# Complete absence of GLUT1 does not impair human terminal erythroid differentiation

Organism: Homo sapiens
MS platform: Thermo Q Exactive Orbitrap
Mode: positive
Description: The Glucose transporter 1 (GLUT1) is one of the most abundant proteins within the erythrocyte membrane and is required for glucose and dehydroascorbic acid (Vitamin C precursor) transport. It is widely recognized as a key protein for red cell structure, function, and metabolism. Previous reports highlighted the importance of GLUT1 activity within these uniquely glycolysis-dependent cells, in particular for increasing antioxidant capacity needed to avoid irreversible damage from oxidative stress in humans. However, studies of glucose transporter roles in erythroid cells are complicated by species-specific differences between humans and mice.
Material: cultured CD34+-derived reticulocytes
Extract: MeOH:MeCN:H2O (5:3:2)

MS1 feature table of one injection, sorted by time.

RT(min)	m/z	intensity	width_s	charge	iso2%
1.78	83.5366	2.4e4	5	-	-
1.79	101.0603	2.2e4	5	-	-
1.79	149.9404	1.8e4	3	-	-
1.80	172.1332	2.4e5	2	-	-
1.80	194.1150	2.1e5	2	-	-
1.80	247.1076	1.8e5	1	-	-
1.80	331.1084	1.5e5	1	-	-
1.80	155.1067	1.5e5	3	-	-
1.80	469.1232	1.3e5	3	2	-
1.80	268.1706	1.0e5	1	-	-
1.80	160.0427	8.9e4	1	-	-
1.80	449.2769	7.9e4	3	2	-
1.80	584.2631	7.8e4	3	-	-
1.80	441.2461	7.0e4	4	-	-
1.80	196.0605	6.4e4	2	-	-
1.80	116.1074	5.0e4	6	-	-
1.80	238.0710	4.8e4	2	-	-
1.80	135.0805	3.1e4	7	-	-
1.80	185.1536	2.9e4	5	-	-
1.80	187.1150	2.0e4	3	-	-
1.80	281.1359	1.9e4	4	-	-
1.80	94.0457	2.0e5	11	-	-
1.80	441.2793	1.3e5	2	2	-
1.80	127.0756	1.0e5	2	-	-
1.80	155.0703	8.0e4	2	-	-
1.80	113.0601	6.9e4	8	-	-
1.80	123.0807	6.7e4	11	-	-
1.80	151.0755	3.7e4	4	-	-
1.80	95.0445	3.0e4	5	-	-
1.81	123.0443	9.4e4	2	-	-
1.81	122.0603	3.9e4	5	-	-
1.81	295.1515	2.7e4	3	-	-
1.81	96.5154	2.2e4	3	-	-
1.81	241.1795	2.1e4	4	-	-
1.81	283.1522	2.0e4	7	-	-
1.81	119.0858	1.6e4	3	-	-
1.82	81.0707	1.9e5	2	-	-
1.82	172.0788	1.6e5	1	-	-
1.82	98.0141	1.1e5	10	-	-
1.82	171.1018	9.1e4	3	-	-
1.82	391.1496	8.0e4	2	-	-
1.82	140.9512	7.4e4	9	-	-
1.82	356.3632	7.0e4	2	-	-
1.82	100.0144	6.6e4	9	-	-
1.82	123.0406	6.0e4	8	-	-
1.82	138.9953	5.3e4	10	-	-
1.82	271.1516	5.1e4	2	-	-
1.82	139.0753	3.5e4	9	-	-
1.82	223.1804	2.7e4	3	-	-
1.82	92.0060	2.6e4	4	-	-
1.82	110.5190	2.2e4	5	-	-
1.82	91.0580	2.1e4	6	-	-
1.82	178.1226	1.7e4	5	-	-
1.83	198.1488	2.6e5	2	-	-
1.83	238.1412	1.6e5	1	-	-
1.83	112.9672	1.2e5	9	-	-
1.83	222.0760	1.1e5	2	-	-
1.83	95.0862	1.1e5	6	-	-
1.83	268.1806	1.0e5	2	-	-
1.83	269.1357	9.6e4	2	-	-
1.83	243.0876	9.4e4	2	-	-
1.83	229.1433	8.1e4	2	-	-
1.83	135.1169	7.7e4	4	-	-
1.83	101.5093	6.5e4	8	-	-
1.83	216.1594	6.5e4	5	-	-
1.83	78.9997	6.4e4	8	-	-
1.83	261.0877	5.2e4	11	-	-
1.83	130.5217	5.1e4	8	-	-
1.83	253.1409	5.1e4	7	-	-
1.83	170.1539	4.6e4	2	-	-
1.83	165.9830	4.6e4	9	-	-
1.83	152.9949	3.9e4	9	-	-
1.83	79.9975	3.6e4	9	-	-
1.83	131.1180	3.6e4	14	-	-
1.83	125.9643	3.4e4	8	-	-
1.83	119.0140	3.1e4	9	-	-
1.83	101.0121	2.9e4	6	-	-
1.83	160.9836	2.9e4	7	-	-
1.83	124.9565	2.5e4	4	-	-
1.83	167.9985	2.5e4	8	-	-
1.83	97.9693	2.4e4	6	-	-
1.83	98.0718	2.4e4	13	-	-
1.83	137.9875	2.3e4	4	-	-
1.83	72.9380	2.2e4	5	-	-
1.83	213.9828	1.6e4	3	-	-
1.83	117.9598	2.6e5	8	-	-
1.83	116.9722	1.7e5	8	-	-
1.83	172.9563	1.6e5	12	-	-
1.83	184.0580	1.2e5	11	-	-
1.83	112.5199	1.0e5	4	-	-
1.83	309.1669	8.0e4	4	-	-
1.83	456.1253	6.9e4	2	-	-
1.83	339.1412	6.2e4	2	-	-
1.83	91.0092	6.2e4	6	-	-
1.83	333.1441	5.9e4	3	-	-
1.83	291.1950	5.8e4	2	-	-
1.83	153.0546	5.3e4	3	-	-
1.83	88.5098	4.7e4	14	-	-
1.83	112.5181	4.5e4	4	-	-
1.83	193.1222	3.5e4	13	-	-
1.83	394.2349	3.4e4	2	-	-
1.83	240.1091	3.3e4	12	-	-
1.83	118.9676	2.8e4	8	-	-
1.83	265.1413	2.7e4	10	-	-
1.83	94.5461	2.7e4	5	-	-
1.83	299.1484	2.5e4	4	-	-
1.83	119.0899	2.4e4	10	-	-
1.83	93.0705	2.4e4	8	-	-
1.83	128.1071	2.2e4	4	-	-
1.83	157.9885	2.1e4	3	-	-
1.83	140.9754	1.9e4	5	-	-
1.84	174.0401	2.5e5	2	-	-
1.84	192.0505	2.3e5	2	-	-
1.84	182.9851	2.0e5	9	-	-
1.84	73.0477	1.7e5	6	-	-
1.84	225.0428	1.5e5	2	-	-
1.84	89.0090	1.4e5	6	-	-
1.84	143.9590	1.3e5	8	-	-
1.84	251.1640	1.1e5	2	-	-
1.84	199.1692	1.1e5	3	-	-
1.84	110.5221	1.1e5	6	-	-
1.84	168.0550	1.1e5	2	-	-
1.84	125.0963	1.0e5	6	-	-
1.84	345.2268	9.9e4	3	-	-
1.84	133.0136	9.7e4	2	-	-
1.84	126.9676	9.2e4	8	-	-
1.84	176.9526	9.2e4	8	-	-
1.84	267.1574	8.0e4	6	-	-
1.84	380.2557	7.8e4	16	-	-
1.84	75.0269	7.6e4	2	-	-
1.84	139.1117	7.4e4	7	-	-
1.84	169.0347	6.4e4	2	-	-
1.84	169.0522	6.4e4	2	-	-
1.84	193.0833	6.3e4	1	-	-
1.84	153.0910	5.9e4	10	-	-
1.84	178.0393	5.8e4	2	-	-
1.84	227.1641	5.7e4	4	-	-
1.84	92.5040	5.5e4	6	-	-
1.84	497.3426	5.5e4	8	-	-
1.84	239.1621	5.4e4	4	-	-
1.84	209.1535	5.3e4	12	-	-
1.84	396.2503	5.1e4	2	-	-
1.84	134.0213	5.1e4	2	-	-
1.84	174.9533	4.6e4	12	-	-
1.84	178.9493	4.3e4	8	-	-
1.84	125.9724	4.3e4	7	-	-
1.84	90.0090	3.9e4	3	-	-
1.84	165.0912	3.9e4	11	-	-
1.84	100.9573	3.8e4	7	-	-
1.84	209.1171	3.7e4	5	-	-
1.84	140.9617	3.4e4	9	-	-
1.84	142.9911	3.3e4	7	-	-
1.84	70.9923	3.2e4	9	-	-
1.84	119.9573	3.2e4	7	-	-
1.84	135.9275	2.8e4	8	-	-
1.84	171.9593	2.7e4	7	-	-
1.84	135.0029	2.6e4	10	-	-
1.84	161.9695	2.5e4	8	-	-
1.84	241.1435	2.4e4	4	-	-
1.84	142.1106	2.3e4	11	-	-
1.84	255.0585	2.2e4	5	-	-
1.84	200.9955	2.2e4	11	-	-
1.84	137.9228	2.0e4	4	-	-
1.84	82.9456	2.0e4	5	-	-
1.84	199.0965	1.6e4	2	-	-
1.84	109.5220	2.3e5	9	-	-
1.84	186.9809	1.5e5	8	-	-
1.84	169.1222	1.5e5	3	-	-
1.84	111.5194	1.2e5	9	-	-
1.84	242.1021	1.1e5	2	-	-
1.84	140.9956	8.7e4	7	-	-
1.84	202.1800	6.6e4	2	-	-
1.84	69.9945	6.4e4	7	-	-
1.84	80.9486	6.1e4	12	-	-
1.84	145.9544	6.0e4	7	-	-
1.84	121.1014	6.0e4	12	-	-
1.84	208.1305	5.4e4	3	-	-
1.84	181.9881	4.3e4	7	-	-
1.84	135.9256	3.6e4	8	-	-
1.84	91.0067	3.0e4	11	-	-
1.84	194.1179	2.9e4	6	-	-
1.84	137.9641	2.6e4	10	-	-
1.84	81.0455	2.1e4	11	-	-
1.85	240.0864	2.1e5	2	-	-
1.85	184.0967	1.2e5	2	-	-
1.85	98.9619	1.0e5	7	-	-
1.85	128.9631	3.4e4	7	-	-
1.85	355.1359	3.3e4	2	-	-
1.85	269.1738	3.0e4	13	-	-
1.85	108.5180	3.0e4	10	-	-
1.85	266.1724	2.8e4	2	-	-
1.86	257.2220	2.9e5	2	-	-
1.86	174.9567	2.7e5	8	-	-
1.86	496.3392	2.1e5	9	-	-
1.86	331.2087	2.0e5	2	-	-
1.86	133.9302	1.3e5	8	-	-
1.86	207.0174	1.3e5	8	-	-
1.86	181.0143	1.1e5	7	-	-
1.86	328.2478	1.0e5	2	-	-
1.86	143.9809	8.7e4	7	-	-
1.86	195.0988	7.3e4	2	-	-
1.86	153.9933	6.8e4	8	-	-
1.86	337.1154	6.0e4	5	-	-
1.86	178.9906	5.9e4	10	-	-
1.86	215.9833	5.4e4	7	-	-
1.86	138.9801	5.0e4	8	-	-
1.86	197.1173	4.9e4	5	-	-
1.86	307.1512	3.5e4	6	-	-
1.86	92.0067	2.4e4	4	-	-
1.86	102.5090	2.4e4	4	-	-
1.86	544.3374	2.0e4	3	-	-
1.86	140.9853	2.0e4	3	-	-
1.86	145.1223	2.6e5	2	-	-
1.86	118.0654	2.3e5	2	-	-
1.86	166.0862	1.9e5	2	-	-
1.86	212.1643	1.8e5	2	-	-
1.86	142.0512	1.8e5	2	-	-
1.86	107.0707	1.7e5	2	-	-
1.86	247.0472	1.7e5	2	-	-
1.86	67.0551	1.5e5	2	-	-
1.86	245.0469	1.2e5	2	-	-
1.86	107.0859	1.2e5	2	-	-
1.86	167.1057	1.1e5	5	-	-
1.86	89.0604	9.9e4	2	-	-
1.86	522.3550	9.1e4	5	1	-
1.86	182.9618	8.1e4	13	-	-
1.86	217.1071	6.5e4	2	-	-
1.86	230.1750	6.3e4	2	-	-
1.86	167.9863	5.1e4	7	-	-
1.86	239.0890	4.5e4	3	-	-
1.86	183.0098	4.2e4	7	-	-
1.86	330.2272	3.9e4	9	-	-
1.86	177.1273	3.6e4	6	-	-
1.86	142.1226	3.1e4	2	-	-
1.86	142.9836	2.6e4	8	-	-
1.86	130.0864	2.4e4	6	-	-
1.87	367.2088	1.9e5	2	-	-
1.87	255.1125	1.9e5	2	-	-
1.87	180.0654	1.5e5	2	-	-
1.87	261.0166	1.3e5	2	-	-
1.87	112.5200	1.3e5	5	-	-
1.87	256.0966	1.0e5	1	-	-
1.87	327.2161	9.3e4	2	-	-
1.87	331.1284	7.0e4	2	-	-
1.87	114.0169	6.0e4	7	-	-
1.87	186.2215	5.7e4	2	-	-
1.87	162.0548	5.6e4	2	-	-
1.87	195.9933	4.4e4	10	-	-
1.87	480.3445	4.3e4	3	-	-
1.87	530.3237	3.1e4	12	-	-
1.87	207.0988	3.0e4	3	-	-
1.87	518.3214	2.7e4	10	-	-
1.88	353.1162	2.6e5	2	-	-
1.88	113.0171	2.4e5	8	-	-
1.88	207.1590	1.6e5	2	-	-
1.88	196.0967	1.4e5	2	-	-
1.88	550.1612	1.0e5	2	-	-
1.88	159.0651	1.0e5	1	-	-
1.88	132.5313	9.1e4	8	-	-
1.88	211.1691	7.7e4	2	-	-
1.88	241.0680	7.2e4	1	-	-
1.88	167.1068	6.2e4	5	-	-
1.88	382.2710	4.4e4	10	-	-
1.88	193.1586	4.2e4	2	-	-
1.88	275.1959	4.0e4	2	-	-
1.88	124.9646	3.2e4	6	-	-
1.88	179.1067	3.1e4	8	-	-
1.88	223.1325	2.7e4	10	-	-
1.88	132.0352	2.6e4	7	-	-
1.88	97.0766	2.6e4	9	-	-
1.88	221.1533	2.6e4	8	-	-
1.88	92.0375	2.2e4	10	-	-
1.88	183.0780	2.5e5	1	-	-
1.88	165.9909	1.2e5	8	-	-
1.88	149.0597	9.0e4	2	-	-
1.88	502.2922	8.7e4	3	1	-
1.88	153.1273	6.5e4	2	-	-
1.88	217.0810	6.4e4	2	-	-
1.88	152.0164	5.4e4	3	-	-
1.88	137.0961	4.0e4	12	-	-
1.88	163.9904	3.6e4	14	-	-
1.88	293.1730	3.5e4	10	-	-
1.88	207.1379	2.9e4	11	-	-
1.88	213.1848	2.7e4	6	-	-
1.88	217.9793	2.6e4	7	-	-
1.88	205.0169	2.0e4	10	-	-
1.88	397.2377	1.9e4	6	-	-
1.89	357.0874	2.8e5	2	-	-
1.89	131.5336	2.1e5	8	-	-
1.89	341.1954	2.0e5	2	-	-
1.89	285.1328	1.7e5	2	-	-
1.89	238.1774	1.5e5	2	-	-
1.89	195.1019	1.3e5	1	-	-
1.89	267.1223	1.2e5	2	-	-
1.89	363.1771	1.2e5	2	-	-
1.89	213.1119	1.1e5	2	-	-
1.89	235.0939	1.1e5	1	-	-
1.89	149.0960	9.2e4	2	-	-
1.89	114.0375	9.1e4	2	-	-
1.89	181.1585	5.4e4	3	-	-
1.89	108.0232	5.0e4	10	-	-
1.89	209.0128	4.9e4	7	-	-
1.89	143.1066	4.9e4	9	-	-
1.89	127.0938	3.9e4	9	-	-
1.89	181.1222	3.6e4	14	-	-
1.89	90.0091	3.5e4	6	-	-
1.89	235.1690	3.3e4	9	-	-
1.89	199.1327	3.3e4	9	-	-
1.89	233.1533	2.5e4	8	-	-
1.89	119.0857	2.3e4	7	-	-
1.89	188.9785	2.1e4	6	-	-
1.89	90.0920	1.9e4	8	-	-
1.89	185.9888	1.8e4	6	-	-
1.90	318.2998	2.1e5	2	-	-
1.90	183.1378	1.4e5	2	-	-
1.90	198.1851	1.1e5	2	-	-
1.90	165.1273	9.2e4	2	-	-
1.90	147.1167	6.2e4	2	-	-
1.90	195.1143	6.0e4	2	-	-
1.90	163.1480	5.1e4	3	-	-
1.90	400.7637	3.7e4	7	-	-
1.90	687.2148	2.7e4	3	-	-
1.90	208.1694	1.0e5	1	-	-
1.90	180.1745	1.0e5	2	-	-
1.90	290.2685	7.9e4	2	-	-
1.90	207.1238	7.8e4	2	-	-
1.90	367.2688	3.3e4	2	-	-
1.90	124.9565	1.6e4	2	-	-
1.91	387.2735	2.0e5	2	1	-
1.91	405.2841	1.4e5	2	-	-
1.91	369.2632	5.5e4	2	-	-
1.91	90.9773	4.8e4	11	-	-
1.91	303.0579	2.0e4	4	-	-
1.92	272.2580	2.5e5	2	1	-
1.92	254.2475	2.2e5	2	-	-
1.92	151.1117	1.7e5	3	-	-
1.92	163.1148	9.0e4	12	-	-
1.92	422.3106	5.8e4	2	-	-
1.92	141.0910	4.9e4	16	-	-
1.92	287.1386	4.3e4	2	-	-
1.92	140.0889	2.8e4	7	-	-
1.92	244.2632	1.7e5	3	1	-
1.92	256.2631	1.1e5	2	-	-
1.92	344.2791	1.0e5	2	-	-
1.92	253.1794	3.2e4	9	-	-
1.92	304.2840	3.1e4	2	-	-
1.92	528.3077	2.3e4	2	-	-
1.92	401.2650	2.1e4	4	-	-
1.92	544.3389	2.1e4	6	-	-
1.92	478.3287	2.1e4	4	-	-
1.92	291.1562	1.6e4	3	-	-
1.92	217.9564	1.5e4	2	-	-
1.93	145.1042	1.7e5	10	-	-
1.93	223.9881	1.5e5	13	-	-
1.93	329.2696	8.5e4	7	-	-
1.93	187.1302	8.4e4	7	-	-
1.93	353.2794	7.8e4	2	-	-
1.93	164.0704	5.2e4	2	-	-
1.93	375.1548	4.9e4	2	-	-
1.93	375.2614	4.2e4	2	-	-
1.93	249.1482	3.7e4	6	-	-
1.93	297.0901	3.5e4	3	-	-
1.93	289.2008	3.1e4	8	-	-
1.93	237.1473	2.8e4	13	-	-
1.93	226.9510	1.9e4	3	-	-
1.93	185.1534	1.8e4	3	-	-
1.93	327.1796	1.8e4	2	-	-
1.93	443.3929	1.7e4	5	-	-
1.93	175.1116	1.7e4	2	-	-
1.93	480.3077	1.6e4	6	-	-
1.94	675.5425	1.8e5	11	1	13
1.94	280.2631	1.6e5	2	-	-
1.94	536.3354	1.1e5	2	-	-
1.94	358.2272	8.9e4	2	-	-
1.94	227.2004	8.6e4	2	-	-
1.94	443.2315	7.6e4	2	1	-
1.94	179.1428	7.2e4	3	-	-
1.94	102.0374	5.4e4	10	-	-
1.94	357.3010	5.3e4	5	2	-
1.94	624.3498	4.9e4	8	1	-
1.94	376.2239	4.4e4	2	-	-
1.94	526.3131	3.7e4	8	-	-
1.94	398.3399	3.5e4	7	2	-
1.94	356.2930	3.1e4	9	-	-
1.94	215.1639	3.1e4	5	-	-
1.94	610.3345	3.0e4	9	-	-
1.94	136.0756	2.8e4	5	-	-
1.94	445.1195	2.8e4	18	-	-
1.94	697.5241	2.7e4	5	-	-
1.94	357.2453	2.6e4	7	-	-
1.94	601.3341	2.5e4	2	-	-
1.94	267.1942	2.4e4	10	-	-
1.94	503.2954	2.1e4	3	-	-
1.94	293.2105	2.1e4	10	-	-
1.94	434.0496	2.1e4	6	-	-
1.94	311.2210	2.0e4	8	-	-
1.94	255.1949	1.6e4	2	-	-
1.94	583.3225	1.6e4	5	-	-
1.94	216.1415	1.6e4	5	-	-
1.94	299.3053	2.7e5	2	-	-
